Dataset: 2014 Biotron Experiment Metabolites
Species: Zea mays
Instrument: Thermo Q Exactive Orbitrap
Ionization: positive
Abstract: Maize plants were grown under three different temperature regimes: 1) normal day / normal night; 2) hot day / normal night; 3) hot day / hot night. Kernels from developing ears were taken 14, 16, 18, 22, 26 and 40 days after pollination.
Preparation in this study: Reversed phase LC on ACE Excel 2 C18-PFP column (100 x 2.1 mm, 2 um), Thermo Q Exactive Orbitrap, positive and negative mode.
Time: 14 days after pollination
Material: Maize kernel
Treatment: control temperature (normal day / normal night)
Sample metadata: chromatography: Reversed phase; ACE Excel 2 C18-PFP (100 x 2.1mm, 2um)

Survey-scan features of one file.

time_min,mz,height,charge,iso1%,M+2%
12.87,219.196,1.2e6,1,12,-
12.87,515.275,7.4e5,1,34,6
12.87,458.254,6.7e5,1,27,-
12.87,256.602,4.7e5,2,34,-
12.87,244.227,2.5e5,-,-,-
12.87,846.445,1.5e6,1,49,16
12.87,434.186,9.2e5,2,57,-
12.87,84.058,4.1e5,-,-,-
12.87,255.583,3.3e5,-,-,-
12.87,505.181,2.2e5,1,33,-
12.87,260.121,2.0e5,2,45,-
12.87,208.099,1.6e5,2,31,-
12.87,476.265,1.5e5,1,35,-
12.87,147.066,1.5e5,-,-,-
12.87,120.045,1.2e5,-,-,-
12.87,113.036,1.2e5,-,-,-
12.87,414.987,1.1e5,1,17,-
12.88,295.191,1.7e6,1,17,2
12.88,135.081,1.5e6,1,10,-
12.88,299.150,1.3e6,1,18,1
12.88,241.178,7.7e5,1,13,-
12.88,531.276,7.1e5,1,38,9
12.88,165.076,5.8e5,1,7,-
12.88,397.202,4.6e5,1,26,-
12.88,295.118,3.3e5,1,18,-
12.88,276.096,3.2e5,-,-,-
12.88,502.280,1.8e5,1,38,-
12.88,129.055,1.4e5,-,-,-
12.88,442.172,1.2e5,2,64,-
12.88,415.434,1.1e5,1,16,-
12.88,107.086,1.1e5,-,-,-
12.88,641.287,1.7e5,1,26,-
12.88,277.096,1.5e5,2,31,-
12.88,455.166,1.1e5,-,-,-
12.89,867.374,4.1e5,1,52,-
12.89,186.186,9.9e4,-,-,-
12.90,299.259,2.5e5,1,25,-
12.90,281.248,2.0e5,1,27,-
12.93,474.269,8.6e5,1,19,-
12.93,84.045,1.7e5,-,-,-
